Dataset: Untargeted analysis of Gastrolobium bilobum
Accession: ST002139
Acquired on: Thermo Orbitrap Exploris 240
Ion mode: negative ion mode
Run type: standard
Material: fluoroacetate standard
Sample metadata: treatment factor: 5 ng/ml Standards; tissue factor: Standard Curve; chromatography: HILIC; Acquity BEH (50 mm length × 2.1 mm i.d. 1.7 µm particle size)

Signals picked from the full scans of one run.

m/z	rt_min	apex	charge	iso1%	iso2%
367.9065	1.24	4.5e4	-	-	-
189.9316	1.24	2.7e4	-	-	-
163.9857	1.25	3.1e4	-	-	-
350.8608	1.25	2.4e4	-	-	-
145.9498	1.25	4.4e4	-	-	-
242.1763	1.25	2.6e4	-	-	-
134.8652	1.25	1.1e5	-	-	-
227.0532	1.25	3.6e4	-	-	-
280.9085	1.25	3.5e4	-	-	-
194.9243	1.25	2.6e4	-	-	-
196.9470	1.26	3.5e4	-	-	-
171.0663	1.26	3.3e4	-	-	-
339.8835	1.26	3.1e4	-	-	-
184.9927	1.26	2.6e4	-	-	-
167.0342	1.26	7.7e4	-	-	-
194.0530	1.26	7.6e4	-	-	-
121.0394	1.26	2.6e4	-	-	-
245.0504	1.26	3.5e4	-	-	-
98.9068	1.26	2.8e4	-	-	-
169.0312	1.26	2.4e4	-	-	-
220.8984	1.26	2.3e4	-	-	-
216.0878	1.26	3.1e4	-	-	-
384.9353	1.26	2.7e4	-	-	-
68.9958	1.27	6.4e4	-	-	-
333.1320	1.27	3.2e4	-	-	-
260.9162	1.27	2.7e4	-	-	-
219.9500	1.27	2.6e4	-	-	-
157.0120	1.27	2.5e4	-	-	-
112.0153	1.27	2.5e4	-	-	-
328.9978	1.27	2.4e4	-	-	-
135.9210	1.27	4.9e4	-	-	-
275.9061	1.27	2.8e4	-	-	-
194.9115	1.27	2.5e4	-	-	-
199.0066	1.27	2.3e4	-	-	-
161.0456	1.27	3.4e4	-	-	-
217.8800	1.27	5.4e4	-	-	-
93.0206	1.28	1.5e5	-	-	-
270.1359	1.28	2.6e4	-	-	-
251.0204	1.28	2.6e4	-	-	-
166.9937	1.28	2.8e4	-	-	-
68.9958	1.28	7.5e4	-	-	-
339.1998	1.28	2.9e4	-	-	-
118.0160	1.29	2.6e4	-	-	-
390.8691	1.29	2.5e4	-	-	-
213.0157	1.29	2.3e4	-	-	-
174.9262	1.29	3.0e4	-	-	-
236.8306	1.30	2.9e4	-	-	-
112.0152	1.30	2.4e4	-	-	-
349.9123	1.30	4.0e4	-	-	-
161.9822	1.30	2.6e4	-	-	-
114.9341	1.30	5.7e4	-	-	-
348.8959	1.30	2.3e4	-	-	-
342.8772	1.30	3.3e4	-	-	-
99.9258	1.31	2.4e5	-	-	-
176.9296	1.31	7.3e4	-	-	-
357.8786	1.31	2.9e4	-	-	-
155.8742	1.31	3.2e4	-	-	-
194.9243	1.32	2.9e4	-	-	-
77.0044	1.32	7.6e4	-	-	-
121.0394	1.32	3.6e4	-	-	-
339.2001	1.32	2.7e4	-	-	-
213.9374	1.32	2.4e4	-	-	-
199.0067	1.32	2.4e4	-	-	-
147.9629	1.32	3.8e4	-	-	-
112.0152	1.32	2.6e4	-	-	-
256.9029	1.32	2.5e4	-	-	-
166.9937	1.32	3.1e4	-	-	-
134.8977	1.32	2.6e4	-	-	-
242.1763	1.32	2.6e4	-	-	-
203.9368	1.33	2.7e4	-	-	-
212.9275	1.33	2.4e4	-	-	-
335.8910	1.33	3.3e4	-	-	-
339.8833	1.33	2.4e4	-	-	-
68.9957	1.33	7.6e4	-	-	-
255.0877	1.33	3.3e4	-	-	-
260.9164	1.33	3.0e4	-	-	-
348.8960	1.33	2.6e4	-	-	-
264.9345	1.33	9.7e4	-	-	-
102.9378	1.33	3.3e4	-	-	-
137.8918	1.33	3.0e4	-	-	-
98.9068	1.33	2.5e4	-	-	-
497.1671	1.34	1.6e5	1	30	-
68.9957	1.34	7.1e4	-	-	-
519.1494	1.34	5.6e4	-	-	-
555.2207	1.34	4.1e4	-	-	-
197.8522	1.34	3.2e4	-	-	-
300.9208	1.34	2.5e4	-	-	-
147.0187	1.35	3.9e4	-	-	-
135.0425	1.35	3.5e4	-	-	-
271.8960	1.35	3.2e4	-	-	-
160.9184	1.35	6.4e4	-	-	-
79.0176	1.35	4.2e4	-	-	-
203.0748	1.35	2.5e4	-	-	-
63.9926	1.35	3.3e4	-	-	-
357.8789	1.35	2.5e4	-	-	-
68.9957	1.36	8.8e4	-	-	-
241.0722	1.36	5.5e4	-	-	-
483.1519	1.36	4.8e4	-	-	-
96.0203	1.36	3.3e4	-	-	-
228.9030	1.36	3.0e4	-	-	-
210.9692	1.37	2.4e4	-	-	-
66.0098	1.37	1.1e5	-	-	-
68.9958	1.37	5.7e4	-	-	-
333.9384	1.37	3.4e4	-	-	-
194.9244	1.37	2.8e4	-	-	-
296.8903	1.37	2.5e4	-	-	-
210.9837	1.37	2.3e4	-	-	-
323.9097	1.37	3.1e4	-	-	-
357.8785	1.37	2.7e4	-	-	-
182.8965	1.37	2.5e4	-	-	-
83.9310	1.37	2.3e4	-	-	-
555.2200	1.38	3.7e4	-	-	-
140.9861	1.38	2.6e4	-	-	-
268.9013	1.38	2.4e4	-	-	-
322.8931	1.38	4.0e4	-	-	-
519.1494	1.38	3.6e4	-	-	-
196.8533	1.38	2.6e4	-	-	-
348.8957	1.38	3.1e4	-	-	-
196.9469	1.38	3.0e4	-	-	-
199.0068	1.38	2.4e4	-	-	-
197.8522	1.38	2.7e4	-	-	-
316.8744	1.38	2.3e4	-	-	-
248.0800	1.39	2.0e5	-	-	-
96.0203	1.39	3.9e4	-	-	-
188.9419	1.39	3.4e4	-	-	-
238.9499	1.39	3.9e4	-	-	-
174.9262	1.39	2.8e4	-	-	-
316.7392	1.39	3.4e4	-	-	-
118.9307	1.40	3.9e4	-	-	-
400.9094	1.40	3.1e4	-	-	-
248.9604	1.40	1.7e5	-	-	-
240.9288	1.40	3.0e4	-	-	-
180.9730	1.40	1.2e5	-	-	-
238.9317	1.40	8.5e4	-	-	-
227.0594	1.40	6.0e4	-	-	-
384.9357	1.40	3.8e4	-	-	-
145.9497	1.40	3.3e4	-	-	-
203.9367	1.40	3.0e4	-	-	-
316.9480	1.41	6.9e4	-	-	-
266.0856	1.41	7.2e4	-	-	-
199.0066	1.41	2.7e4	-	-	-
240.8708	1.41	2.5e4	-	-	-
248.8870	1.41	2.4e4	-	-	-
117.9287	1.41	1.3e5	-	-	-
249.0953	1.41	4.0e4	-	-	-
281.9244	1.41	2.6e4	-	-	-
68.9958	1.41	7.3e4	-	-	-
241.0637	1.41	3.7e4	-	-	-
160.0377	1.41	3.6e4	-	-	-
296.8906	1.41	3.3e4	-	-	-
230.9001	1.41	2.6e4	-	-	-
239.0666	1.42	6.9e4	-	-	-
189.9212	1.42	3.6e4	-	-	-
357.8789	1.42	2.9e4	-	-	-
99.9258	1.42	1.8e5	-	-	-
332.9219	1.42	6.7e4	-	-	-
135.0425	1.42	4.6e4	-	-	-
147.9469	1.42	3.0e4	-	-	-
119.9075	1.42	2.5e4	-	-	-
184.9159	1.43	5.2e4	-	-	-
306.9193	1.43	5.1e4	-	-	-
228.9030	1.43	3.2e4	-	-	-
135.9711	1.43	2.7e4	-	-	-
75.0087	1.44	8.6e4	-	-	-
251.0205	1.44	3.7e4	-	-	-
112.9993	1.44	3.0e4	-	-	-
174.9551	1.44	2.8e4	-	-	-
303.8962	1.44	3.7e4	-	-	-
68.9958	1.44	9.2e4	-	-	-
161.0456	1.44	4.9e4	-	-	-
102.9378	1.44	3.1e4	-	-	-
210.9836	1.44	2.8e4	-	-	-
541.1699	1.45	7.0e4	-	-	-
158.9755	1.45	6.5e4	-	-	-
566.1917	1.45	3.9e4	-	-	-
176.8844	1.45	2.6e4	-	-	-
549.2016	1.45	1.2e5	1	31	59
539.1729	1.45	6.7e4	-	-	-
189.9212	1.45	3.0e4	-	-	-
166.9936	1.45	2.5e4	-	-	-
336.9478	1.45	3.0e4	-	-	-
119.9076	1.46	2.8e4	-	-	-
165.0226	1.46	9.6e4	-	-	-
101.9415	1.46	6.3e4	-	-	-
96.0203	1.46	4.0e4	-	-	-
137.9867	1.46	3.7e4	-	-	-
196.8532	1.46	2.7e4	-	-	-
209.9190	1.46	2.6e4	-	-	-
129.9364	1.46	1.1e5	-	-	-
227.0543	1.46	5.1e4	-	-	-
210.9692	1.46	3.1e4	-	-	-
196.9470	1.46	2.9e4	-	-	-
98.9068	1.46	2.8e4	-	-	-
268.9013	1.47	3.4e4	-	-	-
102.9378	1.47	3.1e4	-	-	-
192.9114	1.47	7.3e4	-	-	-
63.9926	1.47	3.5e4	-	-	-
342.8773	1.47	2.8e4	-	-	-
173.0455	1.47	2.8e4	-	-	-
235.9612	1.47	2.5e4	-	-	-
162.9783	1.47	2.3e4	-	-	-
174.9262	1.47	3.2e4	-	-	-
175.9418	1.48	3.6e4	-	-	-
177.9131	1.48	2.6e4	-	-	-
216.8538	1.48	5.5e4	-	-	-
83.9310	1.48	3.8e4	-	-	-
410.8650	1.48	2.9e4	-	-	-
176.8843	1.48	2.5e4	-	-	-
174.9560	1.48	4.9e4	-	-	-
218.9865	1.48	2.3e4	-	-	-
271.8964	1.48	3.1e4	-	-	-
178.9034	1.48	3.1e4	-	-	-
68.9958	1.49	7.3e4	-	-	-
328.9979	1.49	4.8e4	-	-	-
321.9037	1.49	4.7e4	-	-	-
79.0176	1.49	4.2e4	-	-	-
230.9983	1.49	3.8e4	-	-	-
132.9002	1.49	3.6e4	-	-	-
135.9210	1.49	3.7e4	-	-	-
135.9710	1.49	3.0e4	-	-	-
384.1924	1.49	2.6e4	-	-	-
292.8570	1.49	4.2e4	-	-	-
196.8532	1.49	3.2e4	-	-	-
237.8710	1.49	3.0e4	-	-	-
108.9020	1.50	4.3e4	-	-	-
110.8990	1.50	3.5e4	-	-	-
185.9472	1.50	3.3e4	-	-	-
278.0005	1.50	1.7e5	-	-	-
197.8522	1.50	8.4e4	-	-	-
182.9846	1.50	5.4e4	-	-	-
350.8606	1.50	5.3e4	-	-	-
315.8933	1.50	4.1e4	-	-	-
166.8332	1.50	3.3e4	-	-	-
289.9082	1.50	3.2e4	-	-	-
328.9040	1.50	2.8e4	-	-	-
249.9424	1.50	3.7e4	-	-	-
134.0346	1.50	3.2e4	-	-	-
163.9856	1.50	2.4e4	-	-	-
137.8918	1.50	3.3e4	-	-	-
196.9469	1.50	2.5e4	-	-	-
114.9341	1.51	6.8e4	-	-	-
210.9007	1.51	4.9e4	-	-	-
199.8503	1.51	6.5e4	-	-	-
314.9304	1.51	6.4e4	-	-	-
174.9559	1.51	6.2e4	-	-	-
274.8906	1.51	6.0e4	-	-	-
140.9861	1.51	4.2e4	-	-	-
213.0157	1.51	2.9e4	-	-	-
211.8854	1.51	2.7e4	-	-	-
274.8802	1.51	5.9e4	-	-	-
290.8937	1.51	5.7e4	-	-	-
160.0377	1.51	3.6e4	-	-	-
349.8669	1.51	3.4e4	-	-	-
294.9819	1.51	2.7e4	-	-	-
273.8912	1.51	1.8e5	-	-	-
313.9310	1.51	1.7e5	-	-	-
196.9020	1.51	1.1e5	-	-	-
68.9958	1.51	9.8e4	-	-	-
192.9288	1.51	9.6e4	-	-	-
137.9867	1.51	4.8e4	-	-	-
91.0240	1.51	4.3e4	-	-	-
279.9967	1.51	3.5e4	-	-	-
135.8948	1.51	8.8e4	-	-	-
177.9131	1.52	3.5e4	-	-	-
315.9274	1.52	3.4e4	-	-	-
263.8897	1.52	2.7e4	-	-	-
132.9918	1.52	1.5e5	-	-	-
315.9380	1.52	7.0e4	-	-	-
357.8796	1.52	4.5e4	-	-	-
197.8899	1.52	5.1e4	-	-	-
124.9840	1.52	4.6e4	-	-	-
212.9109	1.52	3.9e4	-	-	-
166.9937	1.52	2.8e4	-	-	-
129.9364	1.52	1.1e5	-	-	-
255.8805	1.52	8.3e4	-	-	-
293.8542	1.52	7.1e4	-	-	-
145.0507	1.52	4.2e4	-	-	-
196.9942	1.52	2.9e4	-	-	-
189.9212	1.52	2.5e4	-	-	-
146.0347	1.53	5.7e4	-	-	-
168.9811	1.53	3.2e4	-	-	-
115.0036	1.53	2.8e4	-	-	-
102.9489	1.53	2.7e4	-	-	-
195.8552	1.53	7.6e4	-	-	-
366.8867	1.53	3.1e4	-	-	-
257.8566	1.53	2.7e4	-	-	-
256.8221	1.53	2.4e4	-	-	-
182.9846	1.53	5.3e4	-	-	-
229.8743	1.53	3.3e4	-	-	-
290.9047	1.53	2.9e4	-	-	-
72.9931	1.53	2.7e4	-	-	-
68.9958	1.53	6.5e4	-	-	-
336.9480	1.53	4.7e4	-	-	-
237.8713	1.53	3.0e4	-	-	-
342.8773	1.54	4.8e4	-	-	-
199.8050	1.54	4.1e4	-	-	-
212.9650	1.54	2.6e4	-	-	-
195.9058	1.54	1.9e5	-	-	-
102.9378	1.54	3.5e4	-	-	-
220.9597	1.54	2.3e4	-	-	-
317.1114	1.54	3.3e4	-	-	-
119.9243	1.54	2.8e4	-	-	-
63.9926	1.54	3.7e4	-	-	-
287.9503	1.54	3.1e4	-	-	-
122.9755	1.54	2.6e4	-	-	-
227.0545	1.55	5.7e4	-	-	-
367.9067	1.55	3.3e4	-	-	-
135.9210	1.55	3.2e4	-	-	-
134.8977	1.55	3.2e4	-	-	-
328.9040	1.55	2.3e4	-	-	-
297.1531	1.55	3.7e4	-	-	-
216.8767	1.55	3.0e4	-	-	-
175.9417	1.55	2.5e4	-	-	-
68.0016	1.55	1.1e5	-	-	-
174.9560	1.55	6.4e4	-	-	-
185.9473	1.55	4.1e4	-	-	-
275.8879	1.55	3.8e4	-	-	-
162.8433	1.55	3.2e4	-	-	-
249.9421	1.55	3.2e4	-	-	-
229.9011	1.55	2.8e4	-	-	-
192.8407	1.55	2.7e4	-	-	-
273.8829	1.55	6.9e4	-	-	-
82.0285	1.55	4.1e4	-	-	-
299.8660	1.55	3.9e4	-	-	-
189.9316	1.55	3.7e4	-	-	-
203.0752	1.55	3.0e4	-	-	-
147.0187	1.55	2.6e4	-	-	-
251.0204	1.56	4.2e4	-	-	-
186.9341	1.56	3.4e4	-	-	-
319.8269	1.56	3.3e4	-	-	-
173.0453	1.56	2.7e4	-	-	-
137.8918	1.56	2.6e4	-	-	-
321.9038	1.56	3.9e4	-	-	-
118.9268	1.56	3.7e4	-	-	-
117.9286	1.56	8.9e4	-	-	-
174.8871	1.56	6.5e4	-	-	-
260.9163	1.56	4.2e4	-	-	-
170.8379	1.56	2.6e4	-	-	-
332.8486	1.57	3.6e4	-	-	-
145.0506	1.57	3.3e4	-	-	-
154.9474	1.57	2.7e4	-	-	-
129.9758	1.57	1.3e5	-	-	-
163.9858	1.57	3.0e4	-	-	-
161.8424	1.57	2.9e4	-	-	-
236.8308	1.57	2.5e4	-	-	-
68.0142	1.57	3.7e4	-	-	-
210.9380	1.57	3.2e4	-	-	-
194.9243	1.57	3.0e4	-	-	-
184.9929	1.57	3.0e4	-	-	-
112.0152	1.57	2.3e4	-	-	-
210.9835	1.57	2.3e4	-	-	-
245.9842	1.58	9.9e4	-	-	-
223.9085	1.58	6.7e4	-	-	-
275.8795	1.58	4.3e4	-	-	-
229.8744	1.58	3.8e4	-	-	-
147.0186	1.58	3.5e4	-	-	-
349.8671	1.58	2.8e4	-	-	-
317.1118	1.58	2.7e4	-	-	-
328.9976	1.58	2.4e4	-	-	-
364.8893	1.58	5.3e4	-	-	-
328.9591	1.58	3.0e4	-	-	-
174.8649	1.58	2.9e4	-	-	-
403.8784	1.58	2.9e4	-	-	-
332.9219	1.58	2.8e4	-	-	-
410.8648	1.58	2.7e4	-	-	-
400.8357	1.59	2.5e4	-	-	-
229.0008	1.59	3.6e4	-	-	-
278.9302	1.59	2.8e4	-	-	-
163.0028	1.59	8.0e4	-	-	-
161.0455	1.59	6.5e4	-	-	-
242.9435	1.59	4.0e4	-	-	-
121.0394	1.59	3.9e4	-	-	-
247.9600	1.59	3.9e4	-	-	-
212.0039	1.59	3.5e4	-	-	-
212.9649	1.59	2.8e4	-	-	-
318.8723	1.59	2.4e4	-	-	-
241.0191	1.59	1.7e5	-	-	-
255.0595	1.59	5.4e4	-	-	-
270.8983	1.59	2.7e4	-	-	-
155.8741	1.60	1.1e5	-	-	-
126.8810	1.60	7.7e4	-	-	-
128.8781	1.60	6.3e4	-	-	-
191.8551	1.60	6.1e4	-	-	-
291.0159	1.60	6.1e4	-	-	-
339.8381	1.60	6.1e4	-	-	-
102.9489	1.60	3.7e4	-	-	-
188.9331	1.60	3.0e4	-	-	-
185.9474	1.60	4.5e4	-	-	-
296.8905	1.60	3.2e4	-	-	-
184.9844	1.60	4.8e4	-	-	-
82.9719	1.60	1.1e5	-	-	-
117.9287	1.60	8.9e4	-	-	-
294.9820	1.60	2.5e4	-	-	-
96.0203	1.61	2.9e4	-	-	-
94.9250	1.61	1.7e5	-	-	-
291.8572	1.61	1.6e5	-	-	-
228.9029	1.61	5.5e4	-	-	-
301.8631	1.61	5.4e4	-	-	-
289.8903	1.61	5.1e4	-	-	-
237.8712	1.61	3.4e4	-	-	-
